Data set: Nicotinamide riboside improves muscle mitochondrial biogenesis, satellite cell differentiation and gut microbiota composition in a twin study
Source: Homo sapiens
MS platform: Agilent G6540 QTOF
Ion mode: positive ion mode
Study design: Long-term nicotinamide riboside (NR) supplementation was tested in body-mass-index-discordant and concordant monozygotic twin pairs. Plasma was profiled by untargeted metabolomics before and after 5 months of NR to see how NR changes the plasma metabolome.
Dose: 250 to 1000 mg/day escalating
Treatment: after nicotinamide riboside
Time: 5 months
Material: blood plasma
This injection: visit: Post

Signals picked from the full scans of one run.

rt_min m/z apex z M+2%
1.04 790.450 3.9e2 - -
1.05 274.201 1.6e3 - -
1.05 377.326 1.3e3 - -
1.05 828.436 6.2e2 - -
1.05 564.439 4.7e2 - -
1.05 316.246 4.6e2 - -
1.05 181.170 4.6e2 - -
1.05 344.229 4.3e2 - -
1.05 692.567 4.1e2 - -
1.06 180.066 2.2e3 - -
1.06 1378.111 9.8e2 1 27
1.06 753.516 5.7e2 - -
1.06 829.681 5.3e2 - -
1.06 1376.092 4.6e2 1 -
1.06 421.354 4.2e2 - -
1.06 219.989 3.9e2 - -
1.07 687.544 1.4e3 1 -
1.07 273.218 6.2e2 - -
1.07 573.848 5.6e2 - -
1.07 440.383 4.9e2 - -
1.07 237.235 4.4e2 - -
1.07 801.646 3.8e2 - -
1.08 248.168 1.1e3 - -
1.08 562.421 1.1e3 - -
1.08 408.327 6.9e2 - -
1.08 563.424 6.6e2 - -
1.08 155.117 6.5e2 - -
1.08 251.103 5.7e2 - -
1.08 283.242 4.8e2 - -
1.08 352.313 4.0e2 - -
1.08 830.439 3.9e2 - -
1.09 382.261 1.2e3 - -
1.09 697.526 1.2e3 1 -
1.09 713.500 8.6e2 1 -
1.09 131.063 7.3e2 - -
1.09 239.151 6.2e2 - -
1.09 319.285 4.8e2 - -
1.09 831.691 4.6e2 - -
1.09 498.405 4.0e2 - -
1.09 830.683 4.0e2 - -
1.10 432.311 1.2e3 - -
1.10 414.301 1.0e3 - -
1.10 370.249 8.3e2 - -
1.10 199.083 7.4e2 - -
1.10 795.603 6.2e2 - -
1.10 536.410 5.5e2 - -
1.10 300.203 5.4e2 - -
1.10 290.284 4.9e2 - -
1.10 789.617 4.0e2 - -
1.10 210.160 4.0e2 - -
1.11 193.142 8.6e2 - -
1.11 398.374 7.2e2 - -
1.11 185.166 5.7e2 - -
1.11 708.495 4.9e2 - -
1.11 185.127 4.7e2 - -
1.11 283.175 4.5e2 - -
1.11 695.506 3.8e2 - -
1.12 409.373 7.9e2 - -
1.12 433.312 7.1e2 - -
1.12 659.514 5.5e2 - -
1.12 169.132 4.5e2 - -
1.12 495.356 4.4e2 - -
1.13 132.102 1.9e3 - -
1.13 645.497 1.8e3 1 -
1.13 143.123 7.0e2 - -
1.13 281.222 6.5e2 - -
1.13 213.195 5.9e2 - -
1.13 153.065 4.3e2 - -
1.13 245.092 3.9e2 - -
1.13 803.664 3.8e2 - -
1.14 391.339 6.6e2 - -
1.14 634.481 5.4e2 - -
1.14 195.185 5.4e2 - -
1.14 141.102 5.3e2 - -
1.14 251.155 5.2e2 - -
1.14 584.264 5.1e2 - -
1.14 454.371 4.1e2 - -
1.14 598.384 3.9e2 - -
1.15 272.186 2.1e3 - -
1.15 626.299 1.1e3 - -
1.15 573.374 6.0e2 - -
1.15 484.409 4.8e2 - -
1.15 633.497 4.6e2 - -
1.16 644.494 9.5e2 - -
1.16 131.162 5.8e2 - -
1.16 429.338 4.3e2 - -
1.16 680.512 3.8e2 - -
1.17 288.290 1.9e3 - -
1.17 105.954 1.4e3 - -
1.17 226.179 1.0e3 - -
1.17 707.492 7.1e2 - -
1.17 203.063 6.6e2 - -
1.17 297.253 6.3e2 - -
1.17 164.102 5.5e2 - -
1.17 271.202 5.1e2 - -
1.17 309.299 4.8e2 - -
1.17 156.113 4.6e2 - -
1.18 608.464 1.1e3 1 -
1.18 266.221 6.4e2 - -
1.18 328.210 6.4e2 - -
1.18 122.054 6.3e2 - -
1.18 346.259 6.2e2 - -
1.18 606.294 5.4e2 - -
1.18 109.076 5.3e2 - -
1.18 90.934 4.9e2 - -
1.18 243.209 4.3e2 - -
1.19 606.450 2.2e3 1 -
1.19 302.196 1.9e3 - -
1.19 619.480 1.8e3 - -
1.19 676.285 1.7e3 - -
1.19 226.159 1.4e3 - -
1.19 538.388 1.2e3 1 -
1.19 590.323 1.0e3 - -
1.19 356.244 9.2e2 - -
1.19 582.294 8.7e2 - -
1.19 239.149 6.7e2 - -
1.19 365.345 6.0e2 - -
1.19 410.346 4.7e2 - -
1.19 271.205 4.3e2 - -
1.19 532.442 4.3e2 - -
1.19 553.408 4.1e2 - -
1.20 536.371 1.3e3 - -
1.20 566.322 1.2e3 1 -
1.20 312.326 1.1e3 - -
1.21 562.326 1.9e3 1 -
1.21 1091.700 1.3e3 1 -
1.21 613.258 1.0e3 1 28
1.21 299.138 6.0e2 - -
1.21 602.345 6.0e2 - -
1.21 1111.675 4.7e2 - -
1.21 199.181 4.4e2 - -
1.21 119.088 4.4e2 - -
1.22 227.175 1.6e3 - -
1.22 595.349 1.5e3 - -
1.22 1089.681 1.2e3 - -
1.22 1070.720 9.6e2 - -
1.22 1024.677 6.3e2 1 -
1.22 623.288 6.0e2 - -
1.22 210.162 5.9e2 - -
1.22 142.097 4.4e2 - -
1.22 251.184 4.1e2 - -
1.23 504.346 1.6e3 - -
1.23 580.433 1.2e3 1 -
1.23 391.283 8.8e2 - -
1.23 199.130 7.3e2 - -
1.23 732.342 6.2e2 - -
1.23 618.482 5.8e2 - -
1.23 665.459 4.0e2 - -
1.24 496.421 2.1e3 - -
1.24 560.311 2.1e3 1 -
1.24 502.328 1.3e3 - -
1.24 611.243 1.1e3 - -
1.24 378.324 7.6e2 - -
1.24 385.351 7.2e2 - -
1.24 565.565 6.5e2 - -
1.24 141.101 5.5e2 - -
1.24 157.134 5.1e2 - -
1.24 1021.660 4.4e2 - -
1.24 262.251 4.2e2 - -
1.24 235.131 3.8e2 - -
1.25 717.556 1.2e3 1 -
1.25 719.569 1.2e3 - -
1.25 1031.703 9.7e2 - -
1.25 721.584 8.1e2 1 -
1.25 564.307 8.0e2 - -
1.25 257.222 6.5e2 - -
1.25 396.355 4.4e2 - -
1.25 532.335 4.3e2 - -
1.26 409.370 8.1e2 - -
1.26 593.332 3.9e2 - -
1.27 558.296 2.2e3 1 -
1.27 596.370 1.8e3 1 -
1.27 999.676 1.5e3 1 -
1.27 1029.690 1.0e3 - -
1.27 619.257 6.0e2 - -
1.27 266.223 6.0e2 - -
1.27 347.313 5.5e2 - -
1.27 214.181 4.8e2 - -
1.27 319.283 4.6e2 - -
1.27 372.273 4.5e2 - -
1.27 598.317 4.4e2 - -
1.27 585.475 4.3e2 - -
1.27 576.404 4.2e2 - -
1.28 590.455 2.0e3 1 -
1.28 598.387 1.4e3 1 -
1.28 975.676 1.2e3 - -
1.28 152.070 1.1e3 - -
1.28 237.232 7.5e2 - -
1.28 199.128 5.5e2 - -
1.28 1027.675 4.8e2 - -
1.28 289.295 4.8e2 - -
1.28 601.267 4.6e2 - -
1.28 1278.904 3.8e2 - -
1.29 185.077 1.8e3 1 -
1.29 466.325 1.7e3 1 -
1.29 1005.690 1.3e3 1 -
1.29 596.261 8.2e2 - -
1.29 1301.895 5.6e2 1 82
1.29 1279.913 5.1e2 1 -
1.29 195.148 4.6e2 - -
